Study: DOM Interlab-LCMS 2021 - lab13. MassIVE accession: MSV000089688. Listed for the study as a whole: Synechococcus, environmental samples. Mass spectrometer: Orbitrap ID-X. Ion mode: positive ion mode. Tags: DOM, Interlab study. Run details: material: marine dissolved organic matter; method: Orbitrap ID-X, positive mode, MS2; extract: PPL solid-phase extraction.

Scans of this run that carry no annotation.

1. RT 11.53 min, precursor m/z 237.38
m/z          Height
=========================
55.07        196
67.12        421
79.13        231
81.15        425
83.13        597
85.11        76
93.16        331
95.18        524
107.19       241
109.21       282
111.15       1000
121.22       332
125.18       194
127.10       62
131.22       225
163.31       226
173.15       121
181.34       324
187.33       224
196.19       38
237.38       424

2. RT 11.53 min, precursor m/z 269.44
m/z          Height
=========================
67.12        148
81.15        211
83.13        270
85.11        73
93.16        186
95.18        287
107.19       161
111.15       750
121.22       221
163.31       236
173.30       179
181.34       1000
209.36       384
219.36       154
237.38       921
255.41       750
269.42       228

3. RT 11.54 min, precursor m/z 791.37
m/z          Height
=========================
99.18        73
115.19       143
117.21       1000
173.29       92
173.53       142
173.54       819
175.31       828
176.31       133
188.12       73
225.41       83
233.41       428
291.50       172
349.60       95
407.70       99
425.19       92
558.22       77
598.09       86
673.30       89
756.09       94
774.33       143
775.33       156
791.37       396

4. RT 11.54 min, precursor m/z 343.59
m/z          Height
=========================
81.15        446
95.18        575
109.21       354
121.22       296
133.23       317
230.39       375
247.45       313
248.42       327
265.48       302
275.47       610
276.44       775
280.48       828
293.50       1000
294.47       602
326.53       542
343.53       409

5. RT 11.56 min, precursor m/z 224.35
m/z          Height
=========================
57.00        108
58.12        73
73.01        56
79.13        83
91.14        43
93.16        305
98.07        105
114.08       1000
119.17       27
121.18       126
132.10       147
138.10       52
142.10       516
155.14       176
156.13       56
160.13       206
165.22       205
173.54       49
179.17       32
183.17       156
201.17       49
224.35       409

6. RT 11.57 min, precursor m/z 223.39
m/z          Height
=========================
57.00        80
67.12        117
73.01        47
79.13        51
81.15        84
93.16        93
95.18        107
98.07        127
107.19       62
113.08       54
114.08       1000
132.11       141
138.10       58
142.10       536
155.14       163
156.13       71
160.13       223
178.13       51
183.17       152
201.17       53
223.33       69
223.39       146

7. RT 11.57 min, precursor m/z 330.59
m/z          Height
=========================
67.12        194
81.15        472
83.17        203
95.18        531
109.21       809
121.22       617
123.24       284
135.25       1000
139.25       249
217.41       972
235.44       535
263.46       327
271.44       181
281.49       824
299.46       183
313.55       219

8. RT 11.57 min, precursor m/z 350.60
m/z          Height
=========================
69.14        66
83.17        100
89.15        53
95.18        57
107.19       54
111.19       69
117.17       116
119.20       60
151.25       58
173.54       102
215.34       1000
216.35       88
231.37       48
245.38       145
319.51       79
333.54       95

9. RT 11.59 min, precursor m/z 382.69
m/z          Height
=========================
69.14        108
71.16        375
85.19        215
89.15        1000
95.18        87
107.19       89
109.21       80
121.22       83
133.22       588
133.23       79
173.54       134
177.29       118
215.41       72
239.39       351
333.50       117
333.54       98
365.65       744
366.66       160

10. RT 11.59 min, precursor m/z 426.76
m/z          Height
=========================
71.16        330
85.19        228
89.15        1000
95.18        82
101.16       83
109.21       82
121.22       84
123.20       78
133.22       497
133.23       81
135.21       84
146.84       48
177.29       150
215.41       129
283.46       246
345.51       90
377.57       103
409.72       700
410.73       120
426.68       53

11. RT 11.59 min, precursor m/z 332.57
m/z          Height
=========================
67.12        169
81.15        196
95.18        260
109.21       139
121.22       252
187.33       723
189.35       243
205.36       572
207.38       175
233.38       116
237.42       1000
238.42       124
239.44       128
251.41       209
269.44       140
283.47       344
332.66       102

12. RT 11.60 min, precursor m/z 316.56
m/z          Height
=========================
81.15        68
83.17        32
85.15        38
93.16        34
95.18        80
107.19       53
109.21       56
115.15       30
121.22       44
147.26       43
188.34       36
203.38       53
239.44       347
249.43       60
267.46       1000
268.46       105
316.63       34

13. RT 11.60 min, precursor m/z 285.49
m/z          Height
=========================
81.15        45
95.18        72
107.19       38
109.21       47
119.20       42
123.20       54
133.23       71
137.23       57
151.26       40
189.35       157
199.35       76
207.38       164
217.37       85
235.40       1000
253.43       119
271.46       94

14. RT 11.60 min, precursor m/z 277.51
m/z          Height
=========================
57.13        354
71.16        538
85.19        271
89.15        1000
130.22       47
133.22       181
145.24       45
151.25       358
157.26       99
171.29       73
199.35       199
217.37       49
245.40       365
246.40       52
277.45       63
277.49       90

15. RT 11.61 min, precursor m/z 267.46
m/z          Height
=========================
57.09        125
81.15        212
93.16        121
95.18        271
107.19       105
109.21       170
119.20       164
121.22       114
133.23       177
147.26       124
189.35       263
207.38       173
217.37       103
235.40       1000
239.44       248
267.46       552

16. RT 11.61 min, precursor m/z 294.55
m/z          Height
=========================
57.13        296
69.14        195
71.16        459
85.19        235
89.15        1000
109.21       489
121.22       191
133.22       329
137.23       241
149.28       590
151.25       876
235.40       827
253.43       230
263.42       521
277.49       280
277.51       446

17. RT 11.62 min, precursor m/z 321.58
m/z          Height
=========================
71.16        372
85.19        175
89.15        1000
109.21       147
121.22       145
133.22       349
133.23       118
195.32       308
219.35       180
261.44       129
271.44       118
280.37       138
289.47       300
303.50       181
321.52       718
321.58       129

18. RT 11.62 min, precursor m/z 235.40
m/z          Height
=========================
81.15        205
91.14        266
93.16        161
95.18        260
105.14       43
106.14       23
107.19       183
109.21       164
119.20       258
123.20       170
133.23       601
137.23       192
147.26       189
151.26       221
189.35       641
207.38       196
217.37       225
235.40       1000

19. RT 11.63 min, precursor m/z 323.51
m/z          Height
=========================
69.14        66
81.15        60
95.18        96
107.19       57
109.21       124
119.20       57
121.22       90
123.24       77
135.25       58
149.24       109
173.54       61
283.47       272
291.48       71
305.51       66
323.51       1000
323.54       89

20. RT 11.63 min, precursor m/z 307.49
m/z          Height
=========================
81.15        45
95.18        63
107.19       44
109.21       57
159.27       42
171.29       43
173.54       80
231.37       67
235.40       55
247.41       57
267.46       78
275.44       139
289.47       118
289.50       111
307.49       1000
307.53       95

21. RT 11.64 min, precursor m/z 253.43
m/z          Height
=========================
67.12        106
81.15        167
95.18        181
109.21       145
119.20       126
123.20       177
133.23       221
151.26       127
179.32       609
189.35       205
193.35       177
198.28       152
207.38       145
221.37       286
235.40       1000
253.43       273

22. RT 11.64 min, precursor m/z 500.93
m/z          Height
=========================
69.14        29
88.16        62
95.18        32
102.19       31
123.20       36
135.25       42
161.26       29
173.54       104
179.28       45
229.37       42
257.43       401
258.43       82
270.55       528
271.55       120
451.68       38
469.69       32
483.71       31
483.75       52
500.73       33
500.76       52
500.90       45
500.93       1000

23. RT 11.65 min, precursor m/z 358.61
m/z          Height
=========================
75.10        188
83.17        567
93.13        472
95.18        282
97.20        359
107.19       400
109.21       272
111.19       540
121.22       330
125.22       579
135.25       378
139.25       573
189.30       526
203.33       751
263.46       416
291.48       1000
309.51       697
317.49       305
340.68       241
358.70       612

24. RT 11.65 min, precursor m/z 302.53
m/z          Height
=========================
95.18        51
119.20       56
121.22       43
133.23       114
151.26       47
189.35       242
199.35       44
207.38       200
217.37       111
235.40       1000
236.41       68
253.43       264
267.46       148
271.46       285
285.49       109
302.61       61

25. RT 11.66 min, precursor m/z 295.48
m/z          Height
=========================
69.14        137
81.15        101
93.16        91
95.18        163
107.19       143
109.21       326
121.22       140
137.23       130
147.26       107
149.28       400
189.35       151
207.34       189
235.40       435
263.42       1000
277.49       231
295.52       219

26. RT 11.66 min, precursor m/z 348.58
m/z          Height
=========================
69.14        285
83.17        434
111.19       490
125.18       153
125.22       269
129.22       508
139.21       157
143.21       313
143.25       186
157.24       353
157.28       152
171.27       171
175.27       286
189.30       1000
203.33       292
307.49       248

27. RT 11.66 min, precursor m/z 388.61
m/z          Height
=========================
106.17       79
132.18       50
150.20       1000
151.21       68
261.44       58
269.36       47
279.47       84
287.39       40
289.47       462
290.47       61
305.42       397
306.42       64
307.49       161
321.52       152
329.48       68
339.55       36
347.53       38

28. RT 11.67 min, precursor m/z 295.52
m/z          Height
=========================
69.14        174
81.15        112
95.18        205
107.19       209
109.21       368
121.22       162
133.23       132
137.23       123
149.28       479
189.35       124
207.34       188
235.40       408
263.43       1000
277.49       316
295.48       113
295.52       254

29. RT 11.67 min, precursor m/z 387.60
m/z          Height
=========================
106.17       71
115.15       24
132.18       57
150.20       1000
243.35       40
261.44       73
269.36       52
279.47       190
287.39       361
289.47       546
305.42       199
307.49       423
321.52       216
329.48       134
339.55       65
347.53       75
387.56       44
387.60       71

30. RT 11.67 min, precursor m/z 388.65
m/z          Height
=========================
106.17       84
115.15       33
132.18       61
150.20       1000
151.21       82
261.44       96
279.47       293
287.39       53
289.47       526
290.47       96
305.42       422
306.42       60
307.49       600
308.50       119
321.52       208
329.48       84
339.55       76
347.53       77
388.75       24

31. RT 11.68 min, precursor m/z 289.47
m/z          Height
=========================
74.95        50
107.19       127
119.20       147
173.27       125
173.54       225
173.55       141
187.30       114
189.78       51
201.33       131
211.36       116
229.35       139
229.39       118
251.86       54
257.41       203
271.44       134
289.43       132
289.47       1000
289.50       323
289.58       205

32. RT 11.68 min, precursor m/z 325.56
m/z          Height
=========================
111.15       59
115.15       33
153.21       95
181.23       45
181.30       30
186.41       23
191.30       64
209.32       1000
210.33       111
219.32       30
237.35       896
238.35       107
251.38       22
269.41       257
270.41       39
284.48       34
293.47       118
325.52       79

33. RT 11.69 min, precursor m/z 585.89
m/z          Height
=========================
89.15        174
107.19       129
109.17       95
109.21       108
121.22       104
123.20       109
125.18       98
133.22       124
133.23       111
159.30       163
165.25       118
173.54       571
209.32       91
215.32       117
270.55       137
305.44       117
585.85       1000
585.89       472
586.07       217

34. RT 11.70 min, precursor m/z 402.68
m/z          Height
=========================
81.15        94
95.18        126
121.22       145
135.25       138
179.28       101
193.31       117
257.44       133
275.47       648
276.48       112
289.50       131
303.50       488
321.52       1000
322.53       203
335.55       374
353.58       438
354.59       119

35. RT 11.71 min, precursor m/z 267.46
m/z          Height
=========================
57.09        240
81.15        241
93.16        180
95.18        258
107.19       204
109.21       203
119.20       204
133.23       303
189.35       394
199.35       157
207.38       294
217.37       243
235.40       1000
239.44       312
249.43       429
267.46       842

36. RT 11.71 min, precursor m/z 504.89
m/z          Height
=========================
69.14        18
95.18        25
109.21       21
121.22       25
123.24       19
149.24       23
205.33       18
313.58       22
341.61       19
409.64       17
437.67       17
455.66       17
455.69       27
469.69       20
469.72       33
469.76       17
473.72       20
487.72       17
487.75       45
487.79       26
504.76       47
504.89       1000

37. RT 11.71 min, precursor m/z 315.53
m/z          Height
=========================
81.15        55
95.18        67
97.16        92
113.17       75
121.22       101
125.18       56
163.31       81
181.34       421
187.33       60
223.39       129
233.39       71
251.41       279
255.45       61
267.46       114
269.44       1000
270.45       99

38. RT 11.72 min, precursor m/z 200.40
m/z          Height
=========================
54.05        23
55.99        27
57.13        123
59.72        25
71.16        29
74.13        48
74.17        25
78.70        23
88.16        179
97.06        30
102.19       139
118.08       91
121.95       29
130.64       23
132.11       29
171.27       29
173.54       72
173.55       35
200.30       34
200.34       239
200.40       1000
200.44       35

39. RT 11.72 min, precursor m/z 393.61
m/z          Height
=========================
69.14        54
95.18        68
109.21       61
119.20       54
121.22       53
133.23       53
146.85       34
147.23       53
187.30       50
195.32       64
231.37       59
285.43       51
345.51       118
361.56       93
377.57       57
393.56       48
393.62       1000
393.65       275
393.74       55

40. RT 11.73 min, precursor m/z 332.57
m/z          Height
=========================
113.17       52
121.22       49
165.22       75
181.34       133
182.34       262
196.37       43
206.37       44
224.39       77
234.39       42
251.41       109
252.42       540
256.45       53
269.44       186
270.45       1000
271.45       75
284.48       307

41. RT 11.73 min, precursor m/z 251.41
m/z          Height
=========================
55.07        170
59.11        348
79.13        288
81.15        380
83.13        282
93.16        303
95.18        504
97.16        537
107.19       230
109.21       208
113.17       194
121.22       353
125.18       585
181.34       544
223.39       273
251.41       1000
251.45       237

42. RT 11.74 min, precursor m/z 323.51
m/z          Height
=========================
71.16        27
95.18        28
109.21       49
121.22       23
123.24       36
207.31       130
209.36       73
249.40       81
263.43       1000
264.43       101
283.47       140
291.45       1000
291.48       32
292.45       134
323.51       251
323.54       32

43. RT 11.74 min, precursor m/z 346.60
m/z          Height
=========================
69.14        179
81.15        248
83.17        159
95.18        493
109.21       1000
113.21       143
123.24       151
125.18       162
125.22       137
127.24       168
129.22       235
173.29       341
187.32       189
201.35       150
251.45       369
297.50       442

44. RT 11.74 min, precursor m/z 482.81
m/z          Height
=========================
69.14        73
71.16        78
81.15        85
89.15        224
95.18        151
97.20        69
109.21       118
123.24       68
133.22       176
211.41       230
283.46       307
285.53       1000
286.53       213
303.55       398
304.56       78
415.62       69
433.65       88
433.69       52
434.66       60
441.66       89
447.68       66
465.72       71

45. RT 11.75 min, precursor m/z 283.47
m/z          Height
=========================
69.14        280
81.15        309
95.18        518
107.19       337
109.21       521
121.22       391
123.24       326
125.18       281
163.31       409
181.34       1000
205.36       337
223.39       293
233.38       362
251.41       710
269.44       922
283.47       448

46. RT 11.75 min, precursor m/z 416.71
m/z          Height
=========================
95.18        326
107.19       265
109.21       376
111.19       248
121.22       369
135.25       290
147.26       285
173.54       371
271.47       349
289.50       583
303.53       1000
321.56       360
335.55       476
349.58       534
367.55       244
367.61       638
416.66       201

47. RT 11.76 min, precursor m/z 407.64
m/z          Height
=========================
73.14        118
95.18        52
107.19       67
109.21       67
119.20       51
173.54       96
195.32       65
243.40       219
271.46       52
331.52       61
359.54       119
375.59       80
391.60       69
407.59       52
407.61       81
407.65       1000
407.68       89

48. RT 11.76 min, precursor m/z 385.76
m/z          Height
=========================
81.15        35
95.18        36
107.19       23
109.21       37
121.22       24
123.24       23
133.23       31
135.25       23
147.26       32
303.50       63
319.54       68
324.65       1000
325.65       195
337.54       28
337.57       33
351.60       28
385.58       54
385.76       183

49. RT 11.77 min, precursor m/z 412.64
m/z          Height
=========================
105.14       262
107.19       48
109.21       52
115.19       265
125.22       49
133.23       47
149.21       1000
150.21       82
163.24       266
173.55       73
215.34       139
229.37       835
230.38       69
345.55       52
363.58       46
381.58       52
412.63       45

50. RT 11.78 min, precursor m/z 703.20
m/z          Height
=========================
87.13        70
89.15        42
101.16       24
115.19       27
133.22       41
145.23       1000
146.23       76
167.18       25
173.54       135
203.33       51
231.37       23
282.37       23
283.42       28
347.73       23
460.90       22
469.69       27
503.81       31
534.34       24
671.05       26
687.04       29
703.05       32
703.20       69

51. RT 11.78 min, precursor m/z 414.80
m/z          Height
=========================
81.15        51
88.16        66
95.18        73
99.14        212
107.19       57
109.21       72
115.19       54
171.31       593
172.31       50
173.54       95
270.55       531
271.55       67
288.58       46
365.56       65
383.56       46
414.61       50
414.77       124
414.80       1000

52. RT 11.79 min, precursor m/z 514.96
m/z          Height
=========================
88.16        60
89.15        29
93.16        26
95.18        30
99.14        37
109.21       38
121.22       38
133.23       32
137.23       27
161.26       29
173.55       57
205.33       26
270.55       507
271.46       360
271.55       86
272.46       68
479.78       32
497.78       35
514.76       37
514.79       40
514.96       1000
514.99       36

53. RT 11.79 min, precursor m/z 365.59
m/z          Height
=========================
69.14        83
93.16        75
95.18        97
105.17       71
121.22       113
133.23       145
159.27       72
161.26       93
173.54       121
249.40       73
257.35       72
258.43       88
317.43       291
333.54       156
365.54       238
365.59       1000

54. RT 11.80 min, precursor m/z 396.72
m/z          Height
=========================
71.16        499
85.19        439
89.15        896
95.18        369
107.19       210
109.21       342
115.15       118
121.22       241
133.22       734
163.24       225
191.30       368
239.39       498
315.47       231
319.51       208
347.53       298
347.57       257
379.59       241
379.68       1000
380.69       249

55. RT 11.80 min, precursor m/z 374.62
m/z          Height
=========================
81.15        232
95.18        219
109.21       215
123.24       194
140.18       104
247.41       325
275.44       581
279.47       191
279.51       235
293.47       245
307.49       1000
307.53       162
308.50       186
325.52       339
339.59       163
343.53       203
343.55       576

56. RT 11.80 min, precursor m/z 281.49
m/z          Height
=========================
81.15        192
83.17        132
93.16        156
95.18        232
107.19       237
109.21       216
121.22       136
133.23       146
137.20       1000
147.26       178
221.41       141
249.40       465
249.43       423
263.46       149
267.42       323
281.49       595

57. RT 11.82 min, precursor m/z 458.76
m/z          Height
=========================
95.18        538
107.19       525
109.21       601
111.19       378
119.20       404
121.22       461
133.23       536
137.23       496
165.25       427
173.54       1000
205.33       379
221.34       383
317.49       407
359.58       930
381.58       456
391.64       753
409.67       640
441.66       678
441.70       543
458.68       445
458.71       567
458.75       487

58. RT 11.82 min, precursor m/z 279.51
m/z          Height
=========================
69.14        93
81.15        83
95.18        140
107.19       68
109.21       201
121.22       96
137.23       257
146.85       23
149.17       27
149.28       70
151.26       73
201.25       121
202.25       25
205.33       56
219.27       484
219.39       76
220.28       62
247.41       131
261.48       63
279.37       1000
279.47       118
279.51       343

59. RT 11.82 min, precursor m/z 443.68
m/z          Height
=========================
69.14        240
81.15        271
93.16        260
95.18        317
107.19       269
109.21       308
121.22       277
133.23       296
135.25       238
167.24       462
173.55       259
345.55       1000
377.61       929
377.64       245
395.64       241
409.67       213
413.61       265
427.67       215

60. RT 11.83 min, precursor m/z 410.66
m/z          Height
=========================
69.10        93
81.15        175
95.18        184
105.14       178
107.19       168
109.21       388
129.22       175
149.21       204
163.24       1000
173.54       209
213.36       590
227.39       194
343.53       191
361.56       311
361.60       170
369.57       169
375.59       170
393.62       257

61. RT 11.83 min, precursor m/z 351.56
m/z          Height
=========================
69.14        38
89.15        35
95.14        58
95.18        32
107.19       34
109.21       55
121.22       29
123.20       29
133.23       28
135.25       28
146.84       13
207.31       28
221.34       45
333.57       28
335.61       31
351.56       1000
351.60       133

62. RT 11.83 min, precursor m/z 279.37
m/z          Height
=========================
67.12        40
69.14        54
81.15        53
95.18        91
109.21       116
121.22       53
135.25       34
137.23       163
149.17       16
149.28       42
151.26       35
201.25       26
219.27       429
219.39       40
247.41       71
261.48       38
279.37       1000
279.47       62
279.51       208

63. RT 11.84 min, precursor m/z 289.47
m/z          Height
=========================
57.13        280
81.15        90
95.18        85
100.17       120
111.15       71
121.22       76
135.18       74
156.29       164
173.55       114
215.36       72
229.39       122
247.41       225
257.41       116
261.44       108
289.47       1000
289.50       261
289.58       75
